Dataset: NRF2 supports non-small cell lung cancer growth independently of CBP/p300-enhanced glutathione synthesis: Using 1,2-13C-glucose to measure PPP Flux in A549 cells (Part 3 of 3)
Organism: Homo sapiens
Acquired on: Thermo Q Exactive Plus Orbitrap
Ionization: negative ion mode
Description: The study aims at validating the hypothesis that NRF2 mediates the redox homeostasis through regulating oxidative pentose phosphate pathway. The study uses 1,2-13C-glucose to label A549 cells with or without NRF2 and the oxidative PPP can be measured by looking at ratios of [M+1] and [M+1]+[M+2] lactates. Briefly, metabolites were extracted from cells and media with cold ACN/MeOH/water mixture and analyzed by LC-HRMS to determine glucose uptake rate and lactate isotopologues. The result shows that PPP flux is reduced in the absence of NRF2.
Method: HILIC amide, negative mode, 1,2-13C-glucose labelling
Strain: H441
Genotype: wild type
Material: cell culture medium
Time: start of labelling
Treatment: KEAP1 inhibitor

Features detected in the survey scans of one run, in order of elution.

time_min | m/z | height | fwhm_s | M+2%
7.09 | 125.899 | 1.7e5 | 6 | -
7.09 | 172.884 | 7.9e4 | 10 | -
7.09 | 169.876 | 7.9e4 | 3 | -
7.10 | 155.007 | 1.1e5 | 7 | -
7.10 | 217.011 | 1.4e5 | 8 | -
7.11 | 96.968 | 9.5e5 | 14 | -
7.11 | 116.923 | 1.1e5 | 6 | -
7.12 | 155.008 | 1.0e5 | 2 | -
7.12 | 76.968 | 1.5e5 | 3 | -
7.12 | 202.025 | 1.3e5 | 6 | -
7.12 | 116.924 | 7.8e4 | 1 | -
7.13 | 125.899 | 1.5e5 | 3 | -
7.13 | 155.064 | 1.2e5 | 3 | -
7.13 | 116.968 | 1.1e5 | 3 | -
7.13 | 173.031 | 8.3e4 | 4 | -
7.14 | 76.969 | 1.3e5 | 2 | -
7.14 | 169.876 | 8.7e4 | 4 | -
7.15 | 116.933 | 3.5e5 | 4 | -
7.15 | 172.965 | 8.4e4 | 6 | -
7.15 | 169.122 | 7.0e4 | 29 | -
7.16 | 125.899 | 1.8e5 | 3 | -
7.16 | 145.086 | 7.4e4 | 14 | -
7.16 | 120.021 | 6.8e4 | 3 | -
7.17 | 116.933 | 3.7e5 | 3 | -
7.17 | 116.968 | 1.1e5 | 5 | -
7.17 | 116.923 | 9.9e4 | 4 | -
7.17 | 169.876 | 7.6e4 | 3 | -
7.18 | 173.031 | 7.5e4 | 4 | -
7.19 | 99.924 | 1.6e5 | 10 | -
7.19 | 137.026 | 1.1e5 | 11 | -
7.20 | 142.019 | 2.8e5 | 4 | -
7.21 | 217.011 | 1.5e5 | 7 | -
7.21 | 76.969 | 1.3e5 | 8 | -
7.21 | 155.007 | 1.2e5 | 10 | -
7.21 | 116.932 | 1.1e5 | 24 | -
7.21 | 169.876 | 1.1e5 | 4 | -
7.22 | 125.899 | 1.9e5 | 3 | -
7.22 | 377.396 | 1.6e5 | 1 | -
7.22 | 154.938 | 1.2e5 | 4 | -
7.22 | 61.019 | 1.3e5 | 1 | -
7.23 | 116.886 | 1.2e5 | 4 | -
7.23 | 116.923 | 1.1e5 | 5 | -
7.23 | 172.884 | 8.3e4 | 5 | -
7.23 | 297.243 | 6.8e4 | 12 | -
7.23 | 394.905 | 6.8e4 | 10 | -
7.23 | 68.013 | 1.2e5 | 3 | -
7.23 | 282.545 | 8.3e4 | 4 | -
7.24 | 116.933 | 3.9e5 | 3 | -
7.25 | 125.899 | 1.6e5 | 2 | -
7.26 | 116.923 | 1.1e5 | 6 | -
7.27 | 155.064 | 1.2e5 | 3 | -
7.27 | 116.968 | 1.1e5 | 3 | -
7.27 | 173.031 | 7.9e4 | 3 | -
7.27 | 136.990 | 6.1e5 | 29 | -
7.27 | 137.026 | 1.0e5 | 3 | -
7.28 | 154.939 | 1.1e5 | 3 | -
7.28 | 172.949 | 8.4e4 | 4 | -
7.29 | 116.887 | 1.0e5 | 4 | -
7.29 | 116.933 | 3.8e5 | 3 | -
7.30 | 125.899 | 1.7e5 | 3 | -
7.30 | 169.876 | 9.6e4 | 2 | -
7.30 | 60.019 | 2.0e5 | 4 | -
7.31 | 116.924 | 9.2e4 | 4 | -
7.31 | 323.080 | 6.7e4 | 9 | -
7.31 | 116.933 | 3.7e5 | 3 | -
7.31 | 116.923 | 1.2e5 | 7 | -
7.31 | 169.876 | 9.2e4 | 3 | -
7.31 | 116.968 | 1.1e5 | 5 | -
7.31 | 173.031 | 8.5e4 | 5 | -
7.32 | 60.031 | 1.5e5 | 5 | -
7.32 | 76.969 | 1.3e5 | 3 | -
7.32 | 155.007 | 1.2e5 | 13 | -
7.32 | 155.063 | 1.1e5 | 5 | -
7.33 | 137.026 | 9.8e4 | 4 | -
7.33 | 125.899 | 1.7e5 | 3 | -
7.35 | 155.007 | 1.4e5 | 2 | -
7.35 | 154.938 | 1.2e5 | 4 | -
7.35 | 125.899 | 1.7e5 | 2 | -
7.35 | 76.969 | 1.3e5 | 3 | -
7.36 | 116.886 | 1.1e5 | 4 | -
7.37 | 172.884 | 7.7e4 | 5 | -
7.37 | 106.040 | 7.1e4 | 2 | -
7.38 | 116.923 | 1.0e5 | 4 | -
7.39 | 169.876 | 8.7e4 | 4 | -
7.40 | 125.899 | 1.6e5 | 2 | -
7.40 | 172.948 | 7.2e4 | 3 | -
7.41 | 116.968 | 1.2e5 | 9 | -
7.41 | 173.030 | 8.8e4 | 8 | -
7.41 | 137.026 | 9.7e4 | 6 | -
7.42 | 134.046 | 7.9e5 | 51 | -
7.42 | 125.899 | 1.9e5 | 2 | -
7.42 | 116.923 | 1.0e5 | 7 | -
7.42 | 169.086 | 8.3e4 | 5 | -
7.42 | 99.924 | 1.6e5 | 16 | -
7.42 | 198.983 | 7.0e4 | 1 | -
7.44 | 125.899 | 1.7e5 | 2 | -
7.44 | 95.980 | 7.4e4 | 7 | -
7.46 | 155.063 | 1.2e5 | 9 | -
7.46 | 387.025 | 6.8e4 | 12 | -
7.48 | 125.899 | 1.6e5 | 3 | -
7.49 | 137.026 | 8.4e4 | 3 | -
7.50 | 154.938 | 1.2e5 | 4 | -
7.50 | 172.965 | 9.4e4 | 23 | -
7.50 | 61.971 | 2.5e5 | 4 | -
7.50 | 116.886 | 1.2e5 | 4 | -
7.50 | 116.923 | 1.1e5 | 7 | -
7.50 | 365.555 | 8.6e4 | 2 | -
7.51 | 125.899 | 2.1e5 | 5 | -
7.51 | 155.008 | 1.3e5 | 4 | -
7.51 | 172.883 | 8.8e4 | 4 | -
7.51 | 168.980 | 8.3e4 | 5 | -
7.53 | 76.969 | 1.4e5 | 8 | -
7.54 | 393.905 | 8.0e4 | 9 | -
7.54 | 303.021 | 7.2e4 | 50 | -
7.55 | 134.046 | 7.6e5 | 10 | -
7.55 | 116.923 | 1.2e5 | 6 | -
7.55 | 155.063 | 1.3e5 | 4 | -
7.55 | 116.968 | 1.2e5 | 4 | -
7.55 | 173.031 | 7.9e4 | 4 | -
7.55 | 170.045 | 7.6e4 | 14 | -
7.55 | 269.103 | 6.7e4 | 13 | -
7.56 | 125.899 | 2.0e5 | 5 | -
7.57 | 154.939 | 1.1e5 | 3 | -
7.57 | 383.066 | 9.3e4 | 2 | -
7.57 | 172.885 | 7.0e4 | 5 | -
7.58 | 116.933 | 4.5e5 | 14 | -
7.58 | 154.994 | 1.6e5 | 48 | -
7.59 | 116.968 | 1.1e5 | 4 | -
7.59 | 99.924 | 1.6e5 | 5 | -
7.59 | 173.030 | 8.0e4 | 4 | -
7.59 | 116.924 | 7.5e4 | 3 | -
7.60 | 142.019 | 3.2e5 | 37 | -
7.60 | 76.969 | 1.5e5 | 5 | -
7.60 | 155.063 | 1.2e5 | 4 | -
7.61 | 116.933 | 4.1e5 | 3 | -
7.61 | 125.899 | 1.7e5 | 2 | -
7.62 | 155.007 | 1.1e5 | 4 | -
7.63 | 125.899 | 1.9e5 | 3 | -
7.63 | 169.876 | 1.0e5 | 6 | -
7.63 | 172.965 | 8.4e4 | 10 | -
7.63 | 124.039 | 7.1e4 | 13 | -
7.63 | 155.007 | 1.3e5 | 7 | -
7.63 | 116.886 | 1.2e5 | 6 | -
7.63 | 246.937 | 7.0e4 | 20 | -
7.64 | 116.933 | 4.0e5 | 2 | -
7.64 | 60.001 | 1.5e5 | 6 | -
7.65 | 116.923 | 1.0e5 | 9 | -
7.66 | 116.968 | 9.4e4 | 3 | -
7.67 | 60.019 | 2.0e5 | 2 | -
7.68 | 123.901 | 5.9e5 | 40 | -
7.68 | 155.007 | 1.2e5 | 3 | -
7.68 | 154.938 | 1.2e5 | 7 | -
7.69 | 125.899 | 2.0e5 | 4 | -
7.69 | 134.046 | 7.7e5 | 5 | -
7.69 | 116.933 | 4.8e5 | 2 | -
7.70 | 282.545 | 8.0e4 | 2 | -
7.71 | 76.969 | 1.5e5 | 3 | -
7.72 | 116.933 | 4.7e5 | 2 | -
7.72 | 155.063 | 1.2e5 | 6 | -
7.72 | 116.968 | 1.2e5 | 6 | -
7.72 | 116.923 | 1.1e5 | 3 | -
7.72 | 125.899 | 1.7e5 | 1 | -
7.72 | 137.026 | 1.0e5 | 9 | -
7.73 | 173.030 | 8.1e4 | 6 | -
7.73 | 136.990 | 5.8e5 | 13 | -
7.74 | 125.899 | 2.2e5 | 2 | -
7.74 | 351.860 | 1.2e5 | 13 | -
7.75 | 169.876 | 1.1e5 | 8 | -
7.75 | 61.020 | 1.5e5 | 2 | -
7.75 | 172.949 | 8.5e4 | 4 | -
7.76 | 134.046 | 7.9e5 | 4 | -
7.76 | 155.007 | 1.1e5 | 2 | -
7.77 | 116.923 | 1.3e5 | 6 | -
7.77 | 76.969 | 1.2e5 | 3 | -
7.77 | 154.938 | 1.2e5 | 8 | -
7.78 | 125.899 | 2.0e5 | 4 | -
7.80 | 116.933 | 4.3e5 | 3 | -
7.80 | 133.049 | 7.0e4 | 11 | -
7.80 | 172.965 | 8.1e4 | 11 | -
7.81 | 62.002 | 1.9e5 | 2 | -
7.81 | 137.026 | 9.8e4 | 3 | -
7.82 | 116.923 | 9.8e4 | 7 | -
7.82 | 116.886 | 1.2e5 | 9 | -
7.83 | 76.969 | 1.4e5 | 2 | -
7.83 | 172.884 | 8.3e4 | 10 | -
7.83 | 469.885 | 7.0e4 | 9 | -
7.84 | 125.899 | 2.1e5 | 3 | -
7.85 | 68.013 | 1.3e5 | 2 | -
7.85 | 339.327 | 6.7e4 | 5 | -
7.85 | 76.968 | 1.3e5 | 3 | -
7.85 | 116.923 | 1.1e5 | 3 | -
7.85 | 377.730 | 9.6e4 | 2 | -
7.85 | 351.112 | 6.7e4 | 19 | -
7.86 | 116.933 | 4.6e5 | 4 | -
7.86 | 125.899 | 1.9e5 | 3 | -
7.87 | 243.033 | 8.4e4 | 5 | -
7.88 | 155.063 | 1.3e5 | 9 | -
7.88 | 116.968 | 1.3e5 | 9 | -
7.88 | 116.923 | 1.2e5 | 4 | -
7.89 | 137.026 | 8.9e4 | 2 | -
7.90 | 116.933 | 4.8e5 | 3 | -
7.91 | 125.899 | 1.9e5 | 2 | -
7.91 | 76.969 | 1.2e5 | 2 | -
7.91 | 324.914 | 6.7e4 | 9 | -
7.92 | 155.007 | 1.1e5 | 5 | -
7.92 | 137.026 | 9.5e4 | 2 | -
7.93 | 154.940 | 6.9e4 | 2 | -
7.94 | 116.933 | 4.4e5 | 2 | -
7.94 | 383.066 | 9.1e4 | 8 | -
7.94 | 125.899 | 2.6e5 | 3 | -
7.94 | 116.923 | 1.1e5 | 2 | -
7.97 | 116.923 | 1.1e5 | 5 | -
7.98 | 125.899 | 2.2e5 | 2 | -
7.98 | 116.886 | 1.2e5 | 4 | -
